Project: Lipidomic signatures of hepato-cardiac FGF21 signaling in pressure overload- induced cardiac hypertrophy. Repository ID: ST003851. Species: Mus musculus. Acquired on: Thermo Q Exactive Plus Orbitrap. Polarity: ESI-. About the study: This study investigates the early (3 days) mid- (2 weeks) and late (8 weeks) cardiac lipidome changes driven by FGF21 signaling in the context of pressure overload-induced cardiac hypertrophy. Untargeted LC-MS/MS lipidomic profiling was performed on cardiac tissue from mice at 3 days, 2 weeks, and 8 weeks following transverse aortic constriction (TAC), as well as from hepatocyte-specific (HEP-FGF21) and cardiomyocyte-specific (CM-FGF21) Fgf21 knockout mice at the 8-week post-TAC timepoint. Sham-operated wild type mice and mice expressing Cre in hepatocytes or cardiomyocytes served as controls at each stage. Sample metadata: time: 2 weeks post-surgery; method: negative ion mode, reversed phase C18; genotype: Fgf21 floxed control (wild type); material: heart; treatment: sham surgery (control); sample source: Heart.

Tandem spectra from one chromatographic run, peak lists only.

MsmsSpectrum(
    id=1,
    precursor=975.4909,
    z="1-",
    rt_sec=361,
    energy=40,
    data=[(805.179, 15), (766.657, 12), (193.926, 78), (192.928, 19), (149.936, 99), (146.921, 12), (109.941, 34), (107.925, 41), (93.945, 16), (91.930, 93), (90.932, 100), (90.922, 73), (89.924, 28)]
)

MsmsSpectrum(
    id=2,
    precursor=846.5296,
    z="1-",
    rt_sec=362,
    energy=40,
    data=[(674.782, 21), (327.232, 100), (283.245, 46), (281.249, 97), (205.047, 19), (196.894, 18), (179.159, 18), (119.139, 17), (78.957, 63), (78.095, 17), (69.972, 29)]
)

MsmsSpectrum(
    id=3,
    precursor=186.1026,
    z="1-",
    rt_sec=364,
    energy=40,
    data=[(186.103, 100), (170.072, 15), (166.991, 2), (145.076, 5), (142.897, 3), (131.047, 2), (125.096, 2), (116.994, 5), (99.924, 2), (97.930, 4)]
)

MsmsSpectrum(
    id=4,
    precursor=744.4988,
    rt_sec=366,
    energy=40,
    data=[(744.502, 33), (434.268, 20), (416.259, 8), (394.817, 7), (327.234, 100), (283.244, 36), (229.196, 7), (204.223, 6), (195.923, 6), (168.940, 6), (78.988, 5), (78.957, 40), (59.012, 7)]
)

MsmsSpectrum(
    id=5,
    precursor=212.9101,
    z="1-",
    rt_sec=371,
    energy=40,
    data=[(212.910, 25), (197.992, 2), (193.008, 3), (192.991, 13), (173.001, 3), (172.986, 3), (164.996, 5), (152.996, 3), (144.990, 4), (118.923, 100), (116.994, 4), (112.984, 5), (68.994, 6)]
)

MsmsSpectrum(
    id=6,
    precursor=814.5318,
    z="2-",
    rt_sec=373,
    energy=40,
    data=[(868.862, 4), (814.534, 100), (754.542, 10), (576.978, 4), (504.304, 5), (503.296, 8), (502.299, 4), (329.240, 15), (328.236, 28), (327.233, 27), (307.255, 10), (306.252, 28), (305.248, 23), (284.246, 7), (283.242, 8), (279.232, 5), (196.037, 4), (140.010, 10)]
)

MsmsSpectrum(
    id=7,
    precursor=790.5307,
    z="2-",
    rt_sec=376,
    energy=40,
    data=[(790.535, 100), (730.533, 16), (480.309, 3), (477.280, 4), (331.255, 15), (330.252, 30), (329.249, 23), (327.233, 20), (283.243, 6), (281.239, 10), (280.236, 24), (279.233, 23), (255.233, 25), (242.221, 3), (241.217, 4), (224.069, 3), (168.042, 3), (140.010, 5)]
)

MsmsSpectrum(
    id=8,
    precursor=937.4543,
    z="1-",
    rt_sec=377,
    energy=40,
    data=[(845.449, 11), (774.970, 6), (629.218, 8), (610.492, 6), (593.068, 6), (579.205, 34), (551.206, 10), (535.211, 9), (371.323, 5), (288.977, 5), (270.966, 7), (252.954, 6), (196.037, 18), (78.957, 100), (73.075, 5)]
)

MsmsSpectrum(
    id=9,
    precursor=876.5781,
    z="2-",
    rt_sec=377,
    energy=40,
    data=[(1230.577, 3), (858.443, 4), (816.555, 100), (671.722, 3), (591.244, 3), (445.891, 3), (329.248, 10), (305.248, 14), (303.233, 21), (287.809, 2), (280.237, 3), (279.232, 14), (224.069, 3), (196.894, 5), (179.892, 3), (168.042, 3), (158.974, 11), (156.497, 2)]
)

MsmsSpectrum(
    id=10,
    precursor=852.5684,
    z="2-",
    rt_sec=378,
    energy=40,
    data=[(792.548, 100), (791.547, 8), (790.545, 3), (329.241, 7), (328.237, 14), (327.234, 11), (284.247, 3), (283.243, 3), (257.240, 6), (256.236, 17), (255.233, 21), (168.042, 3)]
)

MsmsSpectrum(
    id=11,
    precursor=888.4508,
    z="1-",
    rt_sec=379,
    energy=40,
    data=[(888.448, 56), (870.436, 24), (828.402, 19), (745.475, 3), (542.199, 9), (329.251, 7), (279.233, 27), (205.930, 4), (196.894, 42), (196.038, 6), (180.899, 10), (179.891, 30), (152.995, 14), (141.959, 13), (115.919, 18), (114.948, 8), (99.924, 31), (78.958, 100)]
)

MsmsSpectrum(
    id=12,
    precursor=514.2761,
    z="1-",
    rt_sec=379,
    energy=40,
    data=[(514.276, 28), (485.274, 11), (145.930, 7), (131.915, 2), (116.927, 66), (115.919, 34), (99.924, 100)]
)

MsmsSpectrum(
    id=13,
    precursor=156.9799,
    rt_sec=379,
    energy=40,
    data=[(114.933, 3), (113.925, 100)]
)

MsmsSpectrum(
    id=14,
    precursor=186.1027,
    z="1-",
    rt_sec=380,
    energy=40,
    data=[(186.103, 100), (170.071, 15), (166.991, 5), (158.892, 12), (145.076, 5), (142.897, 9), (127.889, 4), (118.926, 7), (116.994, 5), (115.919, 5), (113.925, 7), (99.924, 7), (97.930, 11), (97.868, 4), (92.994, 5), (69.915, 5), (69.912, 5), (52.060, 3)]
)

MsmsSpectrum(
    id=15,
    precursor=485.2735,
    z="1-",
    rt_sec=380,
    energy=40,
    data=[(485.273, 18), (116.927, 99), (115.919, 100), (99.924, 9)]
)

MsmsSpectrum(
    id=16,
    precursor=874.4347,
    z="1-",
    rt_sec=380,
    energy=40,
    data=[(874.434, 40), (856.430, 14), (814.541, 17), (814.391, 14), (530.199, 17), (327.234, 24), (279.233, 15), (267.233, 32), (196.894, 42), (196.038, 8), (180.899, 8), (179.891, 26), (152.995, 10), (141.959, 14), (115.919, 19), (114.948, 7), (99.924, 30), (78.958, 100)]
)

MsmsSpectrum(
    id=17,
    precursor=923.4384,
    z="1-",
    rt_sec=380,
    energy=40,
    data=[(831.428, 23), (716.412, 5), (627.203, 9), (567.202, 40), (539.208, 13), (523.209, 15), (521.199, 5), (464.276, 9), (343.287, 5), (270.966, 9), (267.232, 14), (252.957, 7), (196.037, 14), (155.902, 5), (152.996, 5), (116.927, 18), (99.924, 7), (78.958, 100)]
)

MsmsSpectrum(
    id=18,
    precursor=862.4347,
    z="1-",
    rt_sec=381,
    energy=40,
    data=[(862.435, 82), (844.424, 29), (802.539, 17), (802.391, 28), (341.923, 11), (327.232, 12), (281.248, 22), (269.249, 12), (196.894, 39), (179.891, 35), (173.070, 11), (158.974, 30), (153.993, 10), (116.920, 17), (115.919, 100), (108.925, 10), (99.925, 31), (78.958, 97)]
)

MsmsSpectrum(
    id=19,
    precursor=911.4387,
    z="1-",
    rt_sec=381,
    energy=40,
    data=[(819.427, 20), (630.290, 10), (626.196, 9), (581.224, 26), (579.203, 17), (535.215, 11), (408.969, 10), (377.249, 9), (372.273, 11), (288.977, 10), (196.038, 17), (178.114, 10), (125.049, 8), (103.997, 9), (78.957, 100)]
)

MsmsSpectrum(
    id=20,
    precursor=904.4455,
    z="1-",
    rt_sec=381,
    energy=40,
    data=[(904.448, 22), (862.689, 10), (565.620, 8), (542.452, 9), (461.902, 8), (411.342, 8), (280.005, 8), (196.895, 24), (179.892, 9), (99.925, 13), (98.948, 100), (78.958, 35)]
)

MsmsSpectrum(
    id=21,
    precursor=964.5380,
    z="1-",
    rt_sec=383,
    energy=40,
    data=[(158.974, 30), (116.927, 3), (115.919, 100), (99.924, 2)]
)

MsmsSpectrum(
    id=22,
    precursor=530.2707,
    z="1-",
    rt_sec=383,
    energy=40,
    data=[(398.878, 20), (355.035, 18), (193.090, 19), (161.893, 100), (160.891, 48), (116.927, 50), (115.919, 61), (99.924, 47)]
)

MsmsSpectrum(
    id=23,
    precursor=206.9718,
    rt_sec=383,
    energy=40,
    data=[(206.972, 29), (186.998, 27), (178.993, 5), (166.992, 19), (164.895, 51), (162.982, 100), (159.005, 6), (142.992, 5), (138.999, 9), (136.984, 5), (118.992, 97), (116.995, 20), (102.999, 6), (92.994, 15), (75.002, 36), (68.994, 7)]
)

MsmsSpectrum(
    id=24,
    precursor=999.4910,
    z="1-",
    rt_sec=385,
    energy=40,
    data=[(982.335, 12), (675.446, 13), (578.292, 12), (378.379, 10), (278.224, 12), (193.926, 56), (192.928, 15), (185.816, 11), (154.829, 12), (149.936, 94), (109.940, 25), (107.925, 28), (93.945, 27), (93.025, 12), (91.930, 98), (90.932, 100), (90.922, 64), (89.924, 14)]
)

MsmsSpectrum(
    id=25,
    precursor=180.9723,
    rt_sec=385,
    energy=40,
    data=[(180.972, 13), (177.997, 4), (161.001, 6), (160.985, 10), (140.996, 8), (136.982, 100), (132.989, 10), (117.014, 5), (108.989, 5), (92.992, 69), (68.994, 5), (67.017, 4)]
)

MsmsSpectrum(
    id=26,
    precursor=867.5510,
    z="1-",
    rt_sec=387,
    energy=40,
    data=[(703.896, 4), (596.798, 4), (544.828, 4), (410.044, 3), (312.302, 3), (297.201, 4), (182.939, 3), (77.925, 3), (61.987, 100)]
)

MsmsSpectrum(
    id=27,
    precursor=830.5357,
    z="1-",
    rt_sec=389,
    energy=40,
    data=[(830.539, 69), (757.229, 12), (607.128, 12), (416.152, 11), (327.232, 100), (283.244, 15), (78.957, 24)]
)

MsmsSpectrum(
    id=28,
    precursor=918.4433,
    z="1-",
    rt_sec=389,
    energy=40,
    data=[(826.433, 18), (576.186, 16), (460.283, 74), (442.677, 16), (116.039, 14), (112.984, 100), (78.957, 99), (68.994, 57)]
)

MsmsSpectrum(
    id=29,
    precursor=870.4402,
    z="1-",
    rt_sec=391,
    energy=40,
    data=[(852.438, 17), (810.399, 19), (526.204, 17), (449.018, 6), (399.236, 8), (357.806, 6), (242.296, 6), (200.776, 6), (196.894, 48), (180.899, 7), (179.892, 32), (134.135, 6), (115.919, 17), (114.947, 7), (99.924, 29), (78.957, 100)]
)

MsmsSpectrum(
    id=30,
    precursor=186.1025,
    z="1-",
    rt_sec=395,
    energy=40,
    data=[(186.103, 100), (170.071, 16), (158.892, 7), (148.989, 4), (145.076, 5), (142.897, 9), (117.999, 3), (92.994, 4), (70.065, 3), (56.012, 3)]
)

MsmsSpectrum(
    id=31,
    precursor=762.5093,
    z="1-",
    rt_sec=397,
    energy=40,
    data=[(762.515, 67), (329.250, 23), (327.235, 100), (303.234, 69), (301.219, 27), (283.241, 20), (281.250, 44), (279.232, 29), (255.233, 56), (78.958, 76), (64.954, 20)]
)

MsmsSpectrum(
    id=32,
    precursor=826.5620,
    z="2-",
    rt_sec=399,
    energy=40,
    data=[(1013.036, 3), (980.372, 3), (766.542, 100), (635.160, 3), (613.549, 3), (558.615, 3), (306.377, 2), (303.233, 28), (281.248, 4), (279.233, 52), (277.217, 4), (255.233, 22), (224.069, 3), (168.042, 4), (157.271, 2), (150.234, 2)]
)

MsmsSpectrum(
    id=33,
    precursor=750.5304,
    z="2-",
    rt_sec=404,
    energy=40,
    data=[(1354.537, 4), (840.654, 4), (690.510, 100), (480.317, 4), (313.961, 4), (303.233, 25), (288.657, 3), (267.233, 18), (255.233, 88), (240.258, 3), (227.201, 89), (224.068, 4), (218.404, 3), (201.958, 3), (168.042, 5), (140.594, 3), (122.828, 3)]
)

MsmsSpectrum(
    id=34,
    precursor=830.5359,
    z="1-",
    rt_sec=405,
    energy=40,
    data=[(830.542, 78), (678.765, 15), (678.646, 15), (520.305, 17), (327.232, 100), (283.243, 44), (117.150, 12), (78.957, 36)]
)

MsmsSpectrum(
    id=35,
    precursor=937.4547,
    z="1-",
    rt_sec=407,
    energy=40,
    data=[(937.455, 13), (919.706, 5), (581.216, 37), (542.520, 5), (522.139, 5), (418.893, 5), (382.893, 5), (283.266, 6), (245.936, 5), (227.923, 8), (209.922, 4), (187.893, 6), (185.885, 5), (170.888, 7), (155.902, 9), (152.995, 12), (139.907, 6), (78.958, 100)]
)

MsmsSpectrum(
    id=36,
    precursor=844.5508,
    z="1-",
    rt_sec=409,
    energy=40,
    data=[(844.552, 100), (657.030, 13), (419.259, 45), (327.234, 26), (327.025, 13), (283.265, 65), (152.995, 27), (117.135, 12), (97.894, 12), (78.958, 46), (71.890, 11)]
)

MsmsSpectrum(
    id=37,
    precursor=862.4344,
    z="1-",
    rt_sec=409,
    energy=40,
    data=[(862.433, 33), (844.421, 11), (630.093, 9), (518.202, 11), (479.318, 9), (435.125, 10), (384.145, 10), (255.234, 29), (196.894, 29), (196.037, 11), (180.899, 9), (179.891, 25), (152.994, 15), (141.958, 8), (115.919, 15), (99.924, 24), (85.061, 9), (78.957, 100)]
)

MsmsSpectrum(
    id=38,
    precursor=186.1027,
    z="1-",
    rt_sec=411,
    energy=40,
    data=[(186.103, 100), (170.071, 16), (166.991, 3), (158.892, 3), (158.078, 2), (145.076, 6), (116.994, 6), (92.994, 3), (92.989, 2)]
)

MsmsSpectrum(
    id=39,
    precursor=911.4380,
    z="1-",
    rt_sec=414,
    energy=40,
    data=[(819.428, 23), (774.089, 8), (757.941, 8), (555.203, 48), (511.212, 16), (463.912, 8), (412.670, 8), (372.044, 8), (343.888, 7), (255.234, 19), (196.038, 21), (144.122, 9), (78.957, 100)]
)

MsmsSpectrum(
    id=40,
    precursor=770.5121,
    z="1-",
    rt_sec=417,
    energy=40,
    data=[(770.522, 49), (327.235, 100), (283.242, 29), (281.230, 24), (239.918, 20), (140.011, 24), (139.914, 19), (78.958, 54), (61.050, 18)]
)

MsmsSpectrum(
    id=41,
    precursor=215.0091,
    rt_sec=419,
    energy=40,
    data=[(215.010, 100), (200.105, 2), (195.007, 4), (194.986, 6), (166.992, 6), (144.008, 11), (128.995, 5), (116.994, 6)]
)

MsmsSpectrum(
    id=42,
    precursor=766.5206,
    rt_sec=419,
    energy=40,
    data=[(480.309, 9), (329.240, 3), (303.233, 100), (259.242, 5), (257.240, 2), (256.237, 3), (255.233, 62), (224.069, 4), (168.042, 5), (78.958, 21), (59.012, 5)]
)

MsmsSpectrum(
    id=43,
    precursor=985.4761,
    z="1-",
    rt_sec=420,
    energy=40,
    data=[(985.482, 78), (967.472, 33), (949.455, 16), (922.463, 11), (404.157, 9), (381.797, 10), (373.312, 11), (312.085, 10), (288.289, 10), (283.265, 14), (196.894, 53), (180.900, 25), (179.891, 48), (116.927, 40), (115.919, 22), (99.925, 39), (98.948, 86), (78.957, 100)]
)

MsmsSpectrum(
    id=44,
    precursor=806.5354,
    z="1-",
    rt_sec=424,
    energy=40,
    data=[(806.540, 100), (671.467, 26), (378.045, 19), (348.106, 21), (329.250, 91), (303.231, 23), (290.753, 20), (218.086, 19), (182.204, 18), (92.913, 19), (66.000, 17)]
)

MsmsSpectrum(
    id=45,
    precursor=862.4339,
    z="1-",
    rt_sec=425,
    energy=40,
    data=[(862.430, 44), (844.426, 17), (802.389, 18), (536.210, 6), (518.198, 24), (391.226, 5), (255.233, 35), (196.894, 47), (196.036, 5), (180.899, 9), (179.891, 31), (152.995, 14), (141.959, 10), (115.919, 18), (114.948, 9), (99.924, 33), (98.948, 8), (78.958, 100)]
)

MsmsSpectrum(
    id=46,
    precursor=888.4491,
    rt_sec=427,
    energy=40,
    data=[(870.433, 10), (828.408, 10), (544.217, 15), (285.271, 7), (284.267, 10), (283.264, 10), (281.249, 23), (243.017, 5), (241.012, 8), (196.894, 28), (180.899, 6), (179.892, 17), (152.995, 16), (141.959, 6), (115.919, 10), (99.924, 18), (96.968, 9), (78.957, 100)]
)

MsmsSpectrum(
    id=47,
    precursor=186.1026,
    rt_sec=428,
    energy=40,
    data=[(186.103, 100), (170.072, 18), (158.892, 4), (145.076, 6), (136.955, 4), (99.924, 5), (70.063, 4)]
)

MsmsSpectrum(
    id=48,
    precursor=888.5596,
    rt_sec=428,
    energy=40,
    data=[(870.433, 11), (828.406, 12), (562.222, 5), (544.213, 19), (284.269, 4), (283.265, 5), (281.249, 24), (241.013, 5), (196.894, 34), (180.899, 9), (179.891, 20), (152.995, 16), (141.959, 7), (115.919, 11), (114.948, 7), (99.924, 21), (96.968, 7), (78.957, 100)]
)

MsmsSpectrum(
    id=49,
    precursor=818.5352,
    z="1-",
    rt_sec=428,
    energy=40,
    data=[(818.538, 100), (754.725, 27), (577.318, 24), (327.235, 67), (283.266, 67), (260.806, 24), (229.228, 22), (94.020, 19), (80.917, 20), (78.958, 47), (72.082, 19), (68.910, 22)]
)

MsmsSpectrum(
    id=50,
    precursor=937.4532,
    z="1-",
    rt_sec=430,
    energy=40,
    data=[(878.862, 9), (845.446, 26), (788.801, 8), (627.205, 10), (581.219, 37), (537.224, 16), (535.212, 7), (371.047, 8), (332.764, 8), (281.249, 23), (255.751, 7), (232.112, 7), (215.057, 7), (196.037, 24), (78.957, 100)]
)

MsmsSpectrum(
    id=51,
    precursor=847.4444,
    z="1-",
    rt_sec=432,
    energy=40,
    data=[(847.445, 100), (829.442, 6), (815.813, 5), (756.394, 5), (615.110, 4), (535.168, 5), (529.971, 5), (255.233, 15), (244.852, 4), (196.894, 29), (180.899, 9), (179.891, 21), (177.799, 5), (152.995, 6), (116.927, 11), (115.919, 23), (99.924, 9), (78.957, 55)]
)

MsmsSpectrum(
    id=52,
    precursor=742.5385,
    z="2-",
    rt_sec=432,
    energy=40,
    data=[(742.542, 65), (480.310, 4), (281.249, 2), (279.233, 100), (255.233, 75), (224.069, 3), (168.042, 4)]
)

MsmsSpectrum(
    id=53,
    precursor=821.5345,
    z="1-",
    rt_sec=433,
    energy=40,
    data=[(821.541, 100), (529.343, 17), (327.234, 88), (283.266, 79), (208.828, 18), (174.967, 16), (166.133, 16), (152.995, 35), (80.013, 14), (78.957, 41), (61.987, 24)]
)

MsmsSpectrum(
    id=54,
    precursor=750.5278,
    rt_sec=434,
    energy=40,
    data=[(750.528, 60), (732.593, 4), (690.566, 58), (301.218, 6), (284.258, 6), (283.254, 26), (282.252, 43), (281.247, 23), (257.240, 8), (256.237, 15), (255.233, 7), (172.047, 4), (168.042, 16), (152.995, 9), (137.023, 3), (130.044, 3), (78.958, 100)]
)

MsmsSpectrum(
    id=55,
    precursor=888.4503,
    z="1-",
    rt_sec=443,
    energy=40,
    data=[(888.452, 37), (870.436, 27), (618.808, 14), (302.314, 11), (281.249, 20), (246.878, 11), (227.097, 10), (196.894, 39), (179.891, 32), (138.957, 11), (115.920, 20), (106.014, 10), (99.924, 31), (98.947, 32), (78.957, 100)]
)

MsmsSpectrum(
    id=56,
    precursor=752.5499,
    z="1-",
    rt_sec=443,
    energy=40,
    data=[(752.550, 65), (389.297, 4), (321.027, 4), (281.249, 100), (255.233, 44), (158.026, 13), (142.123, 4), (78.957, 22)]
)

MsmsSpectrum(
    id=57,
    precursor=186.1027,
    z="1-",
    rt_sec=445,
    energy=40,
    data=[(186.103, 100), (170.072, 21), (145.075, 4), (142.897, 4), (116.994, 7), (84.962, 3), (80.016, 3), (66.070, 3)]
)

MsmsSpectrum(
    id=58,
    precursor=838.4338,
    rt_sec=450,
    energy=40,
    data=[(838.432, 34), (820.423, 11), (778.563, 14), (778.399, 18), (751.516, 29), (303.231, 9), (284.269, 12), (283.263, 13), (255.233, 32), (196.894, 30), (179.892, 9), (152.995, 26), (141.959, 10), (115.919, 14), (99.924, 21), (96.968, 8), (78.957, 100), (69.970, 9)]
)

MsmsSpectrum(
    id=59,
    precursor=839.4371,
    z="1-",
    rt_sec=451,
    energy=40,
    data=[(839.439, 68), (821.425, 25), (779.394, 23), (299.080, 12), (255.235, 21), (196.895, 30), (179.892, 29), (152.995, 22), (115.919, 23), (99.924, 23), (78.957, 100)]
)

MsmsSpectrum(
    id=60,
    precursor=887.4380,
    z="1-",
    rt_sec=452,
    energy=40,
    data=[(795.432, 21), (687.076, 9), (603.203, 13), (555.202, 50), (527.206, 14), (511.213, 23), (288.978, 13), (270.967, 15), (255.232, 13), (240.958, 10), (223.265, 7), (196.037, 18), (190.192, 9), (176.988, 7), (116.020, 7), (96.938, 6), (80.901, 6), (78.957, 100)]
)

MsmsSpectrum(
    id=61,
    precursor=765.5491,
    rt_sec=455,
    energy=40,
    data=[(705.527, 28), (453.283, 9), (452.277, 6), (330.253, 96), (329.249, 94), (304.237, 14), (303.234, 19), (285.260, 5), (282.252, 7), (281.249, 11), (256.237, 60), (255.233, 100), (242.221, 13), (241.218, 28), (196.037, 6), (140.011, 20), (78.958, 46), (59.012, 8)]
)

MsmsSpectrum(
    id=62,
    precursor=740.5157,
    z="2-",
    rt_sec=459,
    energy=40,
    data=[(900.156, 4), (740.517, 100), (454.286, 7), (453.286, 5), (305.239, 27), (304.236, 57), (303.232, 46), (286.590, 3), (259.245, 5), (257.240, 9), (256.237, 40), (255.234, 40), (254.251, 4), (175.621, 3), (140.011, 4), (113.452, 3)]
)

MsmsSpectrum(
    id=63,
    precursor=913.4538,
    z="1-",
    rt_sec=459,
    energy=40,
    data=[(821.450, 21), (630.784, 6), (618.659, 7), (581.221, 13), (555.202, 21), (511.205, 9), (196.038, 13), (127.150, 6), (119.861, 6), (111.125, 5), (85.091, 6), (78.957, 100)]
)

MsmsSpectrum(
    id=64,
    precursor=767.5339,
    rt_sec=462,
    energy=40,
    data=[(767.531, 77), (554.963, 19), (545.471, 20), (330.254, 25), (306.243, 23), (305.240, 57), (304.238, 100), (303.233, 52), (282.253, 37), (281.249, 29), (256.236, 30), (255.233, 27), (226.887, 18), (78.957, 49)]
)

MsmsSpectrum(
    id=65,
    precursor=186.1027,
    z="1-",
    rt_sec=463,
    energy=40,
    data=[(186.103, 100), (170.071, 24), (158.892, 2), (145.076, 4), (142.897, 3), (116.994, 6)]
)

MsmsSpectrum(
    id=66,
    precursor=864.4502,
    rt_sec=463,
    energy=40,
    data=[(864.450, 61), (846.445, 14), (804.556, 91), (804.413, 14), (544.216, 10), (494.331, 8), (327.233, 85), (283.244, 16), (281.249, 19), (269.248, 60), (196.894, 38), (196.039, 8), (179.892, 24), (152.995, 12), (141.959, 15), (115.919, 13), (99.924, 25), (78.957, 100)]
)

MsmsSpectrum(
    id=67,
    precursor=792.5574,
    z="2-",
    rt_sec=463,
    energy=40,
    data=[(1088.793, 3), (792.555, 100), (732.546, 7), (508.338, 3), (482.325, 6), (332.270, 4), (331.264, 3), (330.253, 5), (329.249, 13), (327.233, 28), (301.218, 21), (283.268, 17), (283.237, 4), (282.250, 3), (281.248, 6), (279.231, 4), (255.233, 11), (140.010, 5)]
)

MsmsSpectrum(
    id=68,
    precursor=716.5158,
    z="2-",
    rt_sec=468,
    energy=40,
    data=[(1211.721, 3), (910.272, 4), (716.517, 100), (653.608, 3), (453.282, 5), (320.825, 3), (281.239, 33), (280.236, 79), (279.233, 59), (257.239, 19), (256.236, 37), (255.233, 43), (196.038, 5), (151.662, 2), (146.097, 3), (140.010, 5), (122.157, 3), (103.088, 3)]
)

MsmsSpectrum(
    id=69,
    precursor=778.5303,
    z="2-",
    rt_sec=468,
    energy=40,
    data=[(794.031, 6), (778.539, 100), (614.162, 5), (395.489, 5), (329.241, 18), (329.205, 5), (328.237, 38), (327.234, 25), (284.247, 6), (271.255, 9), (270.252, 23), (270.196, 5), (269.249, 20), (140.010, 10)]
)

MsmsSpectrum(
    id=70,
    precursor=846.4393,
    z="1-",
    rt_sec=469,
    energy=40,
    data=[(846.441, 38), (842.404, 4), (828.431, 14), (786.397, 18), (520.215, 8), (502.204, 26), (500.184, 5), (375.233, 13), (239.238, 20), (196.894, 50), (180.899, 12), (179.891, 30), (141.959, 9), (116.927, 5), (115.919, 18), (114.948, 8), (99.924, 28), (78.958, 100)]
)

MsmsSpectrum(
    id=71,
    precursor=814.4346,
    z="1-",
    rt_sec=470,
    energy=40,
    data=[(814.433, 96), (796.425, 23), (754.399, 23), (746.518, 23), (567.307, 10), (327.234, 62), (307.266, 28), (283.244, 14), (279.232, 19), (255.233, 28), (196.894, 37), (179.892, 27), (152.995, 12), (141.959, 18), (115.920, 19), (99.925, 32), (78.958, 100), (68.897, 8)]
)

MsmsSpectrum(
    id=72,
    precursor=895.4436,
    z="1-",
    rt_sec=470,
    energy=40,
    data=[(820.034, 5), (803.433, 19), (539.208, 60), (511.209, 27), (509.198, 7), (495.215, 18), (493.201, 13), (491.185, 9), (474.889, 6), (436.283, 12), (196.037, 6), (187.892, 9), (170.889, 8), (155.902, 7), (139.906, 9), (87.059, 6), (78.957, 100), (69.887, 9)]
)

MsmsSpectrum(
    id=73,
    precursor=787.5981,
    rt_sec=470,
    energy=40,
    data=[(727.577, 56), (700.503, 24), (613.651, 3), (420.261, 8), (419.257, 8), (284.268, 16), (283.264, 18), (279.233, 9), (266.737, 2), (168.042, 18), (152.995, 16), (96.968, 3), (78.958, 100)]
)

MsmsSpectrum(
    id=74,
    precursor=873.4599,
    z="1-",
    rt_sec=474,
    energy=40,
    data=[(873.461, 100), (855.458, 15), (337.115, 6), (308.049, 6), (283.263, 8), (279.233, 9), (236.927, 7), (235.919, 6), (202.095, 6), (196.894, 35), (180.899, 12), (179.891, 30), (152.995, 15), (133.842, 6), (116.927, 21), (115.919, 38), (99.924, 19), (78.957, 82)]
)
